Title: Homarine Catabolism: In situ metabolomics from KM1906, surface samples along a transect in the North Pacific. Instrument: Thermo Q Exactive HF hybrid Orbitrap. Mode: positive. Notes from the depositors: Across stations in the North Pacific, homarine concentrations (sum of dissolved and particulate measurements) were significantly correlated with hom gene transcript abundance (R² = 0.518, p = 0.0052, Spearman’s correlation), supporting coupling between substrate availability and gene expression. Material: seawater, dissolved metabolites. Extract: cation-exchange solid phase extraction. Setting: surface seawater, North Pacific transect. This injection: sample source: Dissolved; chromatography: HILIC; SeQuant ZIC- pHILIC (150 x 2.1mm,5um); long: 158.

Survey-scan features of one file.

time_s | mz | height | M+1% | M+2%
152 | 71.069 | 1.9e4 | - | -
152 | 112.113 | 1.8e4 | - | -
152 | 148.035 | 1.8e4 | - | -
152 | 78.956 | 1.7e4 | - | -
152 | 184.038 | 1.7e4 | - | -
152 | 73.040 | 1.6e4 | - | -
152 | 167.082 | 1.4e4 | - | -
152 | 356.280 | 1.4e4 | - | -
152 | 230.065 | 1.4e4 | - | -
153 | 360.248 | 6.6e4 | - | -
153 | 192.096 | 6.3e4 | - | -
153 | 353.936 | 6.2e4 | - | -
153 | 313.177 | 3.0e4 | - | -
153 | 132.122 | 1.9e4 | - | -
153 | 227.338 | 1.7e4 | - | -
153 | 200.968 | 1.6e4 | - | -
153 | 225.135 | 1.5e4 | - | -
154 | 475.298 | 2.3e4 | - | -
154 | 120.081 | 1.6e4 | - | -
154 | 218.212 | 1.5e4 | - | -
155 | 162.033 | 5.0e4 | - | -
155 | 144.928 | 3.7e4 | - | -
156 | 123.056 | 3.2e4 | - | -
156 | 123.041 | 1.7e4 | - | -
157 | 184.061 | 2.4e4 | - | -
157 | 84.045 | 1.7e4 | - | -
157 | 165.091 | 1.6e4 | - | -
158 | 230.085 | 1.6e4 | - | -
158 | 84.056 | 4.7e4 | - | -
159 | 193.102 | 2.5e4 | - | -
159 | 234.918 | 2.2e4 | - | -
159 | 382.131 | 1.9e4 | - | -
159 | 552.872 | 1.6e4 | - | -
159 | 194.998 | 1.6e4 | - | -
160 | 356.280 | 1.5e4 | - | -
162 | 304.248 | 2.0e4 | - | -
162 | 105.070 | 1.9e4 | - | -
162 | 394.353 | 1.6e4 | - | -
163 | 124.097 | 2.9e4 | - | -
163 | 114.105 | 2.1e4 | - | -
163 | 216.123 | 1.7e4 | - | -
163 | 228.123 | 1.4e4 | - | -
164 | 259.170 | 1.5e4 | - | -
164 | 154.123 | 1.4e4 | - | -
164 | 204.123 | 1.4e4 | - | -
165 | 147.055 | 4.4e4 | - | -
165 | 68.050 | 2.2e4 | - | -
165 | 173.071 | 2.1e4 | - | -
165 | 273.254 | 1.5e4 | - | -
165 | 284.295 | 1.5e4 | - | -
166 | 198.113 | 2.1e4 | - | -
166 | 366.373 | 1.5e4 | - | -
167 | 338.056 | 1.8e4 | - | -
168 | 97.048 | 2.3e4 | - | -
168 | 469.939 | 1.6e4 | - | -
168 | 340.349 | 1.5e4 | - | -
168 | 270.155 | 1.4e4 | - | -
169 | 199.049 | 2.2e4 | - | -
170 | 131.090 | 1.9e4 | - | -
170 | 212.165 | 1.5e4 | - | -
170 | 275.176 | 1.4e4 | - | -
172 | 160.023 | 1.9e4 | - | -
173 | 401.888 | 2.3e4 | - | -
173 | 84.081 | 2.1e4 | - | -
173 | 124.112 | 1.7e4 | - | -
173 | 111.081 | 1.7e4 | - | -
173 | 246.243 | 1.4e4 | - | -
174 | 210.029 | 1.4e4 | - | -
174 | 263.042 | 1.5e4 | - | -
174 | 383.114 | 1.5e4 | - | -
175 | 100.040 | 1.7e4 | - | -
177 | 382.877 | 2.0e4 | - | -
177 | 191.013 | 2.0e4 | - | -
177 | 208.191 | 1.6e4 | - | -
177 | 305.107 | 1.5e4 | - | -
177 | 180.982 | 1.5e4 | - | -
177 | 239.150 | 1.4e4 | - | -
177 | 537.167 | 1.4e4 | - | -
177 | 456.884 | 1.5e4 | - | -
177 | 280.046 | 1.4e4 | - | -
178 | 121.102 | 1.5e4 | - | -
178 | 160.133 | 1.5e4 | - | -
178 | 65.027 | 1.5e4 | - | -
178 | 259.022 | 1.5e4 | - | -
179 | 478.866 | 2.6e4 | - | -
179 | 521.359 | 1.9e4 | - | -
179 | 140.082 | 1.9e4 | - | -
179 | 334.311 | 1.6e4 | - | -
180 | 153.057 | 2.0e4 | - | -
180 | 88.022 | 1.6e4 | - | -
181 | 250.051 | 4.0e4 | - | -
181 | 203.139 | 2.0e4 | - | -
181 | 124.040 | 1.6e4 | - | -
181 | 310.926 | 1.6e4 | - | -
181 | 153.077 | 1.5e4 | - | -
181 | 148.035 | 1.4e4 | - | -
182 | 335.979 | 4.5e4 | - | -
182 | 101.071 | 3.8e4 | - | -
182 | 107.061 | 3.5e4 | - | -
182 | 85.052 | 2.7e4 | - | -
182 | 137.057 | 2.7e4 | - | -
182 | 106.066 | 2.5e4 | - | -
182 | 131.163 | 2.2e4 | - | -
182 | 262.238 | 1.6e4 | - | -
183 | 123.056 | 3.0e4 | - | -
183 | 70.041 | 1.8e4 | - | -
183 | 145.097 | 1.6e4 | - | -
183 | 95.019 | 1.6e4 | - | -
183 | 213.094 | 1.4e4 | - | -
184 | 322.910 | 2.3e4 | - | -
184 | 316.188 | 2.0e4 | - | -
184 | 273.254 | 2.0e4 | - | -
184 | 139.076 | 1.4e4 | - | -
185 | 148.097 | 2.0e4 | - | -
185 | 318.301 | 1.7e4 | - | -
185 | 384.146 | 1.6e4 | - | -
185 | 164.107 | 1.6e4 | - | -
185 | 197.022 | 1.6e4 | - | -
186 | 319.055 | 1.7e4 | - | -
187 | 302.306 | 2.1e4 | - | -
187 | 382.130 | 2.0e4 | - | -
187 | 169.097 | 1.5e4 | - | -
187 | 202.108 | 1.5e4 | - | -
188 | 155.082 | 1.7e4 | - | -
188 | 198.149 | 1.6e4 | - | -
188 | 264.160 | 1.6e4 | - | -
188 | 288.113 | 1.6e4 | - | -
189 | 367.332 | 1.7e4 | - | -
189 | 227.330 | 1.6e4 | - | -
189 | 88.022 | 1.6e4 | - | -
191 | 234.134 | 1.8e4 | - | -
191 | 214.984 | 1.7e4 | - | -
192 | 339.088 | 2.1e4 | - | -
192 | 105.070 | 1.8e4 | - | -
192 | 297.042 | 1.8e4 | - | -
192 | 117.139 | 1.6e4 | - | -
192 | 261.144 | 1.5e4 | - | -
192 | 153.102 | 1.5e4 | - | -
193 | 138.055 | 3.6e4 | - | -
193 | 173.129 | 1.8e4 | - | -
193 | 552.872 | 1.8e4 | - | -
193 | 167.082 | 1.5e4 | - | -
193 | 130.065 | 1.4e4 | - | -
194 | 113.071 | 2.9e4 | - | -
194 | 227.327 | 1.8e4 | - | -
194 | 65.027 | 1.4e4 | - | -
195 | 218.937 | 2.0e4 | - | -
195 | 340.349 | 1.9e4 | - | -
195 | 128.144 | 1.9e4 | - | -
195 | 230.085 | 1.8e4 | - | -
195 | 416.374 | 1.6e4 | - | -
196 | 284.295 | 2.2e4 | - | -
196 | 371.327 | 1.7e4 | - | -
196 | 104.037 | 1.5e4 | - | -
200 | 93.045 | 2.8e4 | - | -
200 | 222.113 | 1.6e4 | - | -
200 | 112.113 | 1.5e4 | - | -
201 | 399.395 | 3.0e4 | - | -
201 | 229.118 | 1.8e4 | - | -
201 | 316.285 | 1.5e4 | - | -
202 | 469.939 | 1.6e4 | - | -
202 | 180.982 | 1.5e4 | - | -
202 | 197.129 | 1.4e4 | - | -
203 | 256.059 | 1.6e4 | - | -
204 | 213.094 | 1.4e4 | - | -
205 | 288.253 | 1.5e4 | - | -
205 | 160.133 | 1.4e4 | - | -
206 | 71.050 | 1.7e4 | - | -
207 | 278.903 | 3.2e4 | - | -
207 | 140.011 | 1.4e4 | - | -
208 | 181.015 | 1.5e4 | - | -
209 | 396.917 | 3.3e4 | - | -
209 | 168.123 | 1.6e4 | - | -
209 | 447.348 | 1.5e4 | - | -
210 | 354.337 | 2.2e4 | - | -
210 | 460.270 | 2.0e4 | - | -
210 | 334.311 | 2.0e4 | - | -
210 | 258.280 | 1.8e4 | - | -
210 | 97.992 | 1.7e4 | - | -
210 | 259.170 | 1.6e4 | - | -
210 | 381.384 | 1.5e4 | - | -
211 | 166.108 | 1.8e4 | - | -
213 | 128.082 | 1.8e4 | - | -
214 | 383.114 | 1.4e4 | - | -
215 | 432.239 | 1.6e4 | - | -
215 | 194.998 | 1.4e4 | - | -
216 | 152.128 | 1.6e4 | - | -
216 | 416.374 | 1.6e4 | - | -
216 | 394.353 | 1.6e4 | - | -
217 | 166.975 | 1.5e4 | - | -
218 | 95.019 | 1.8e4 | - | -
218 | 355.935 | 1.7e4 | - | -
218 | 227.323 | 1.6e4 | - | -
218 | 482.406 | 1.5e4 | - | -
219 | 113.046 | 4.0e4 | - | -
219 | 84.056 | 3.3e4 | - | -
219 | 122.072 | 2.1e4 | - | -
219 | 160.023 | 1.8e4 | - | -
219 | 185.154 | 1.6e4 | - | -
219 | 384.146 | 1.6e4 | - | -
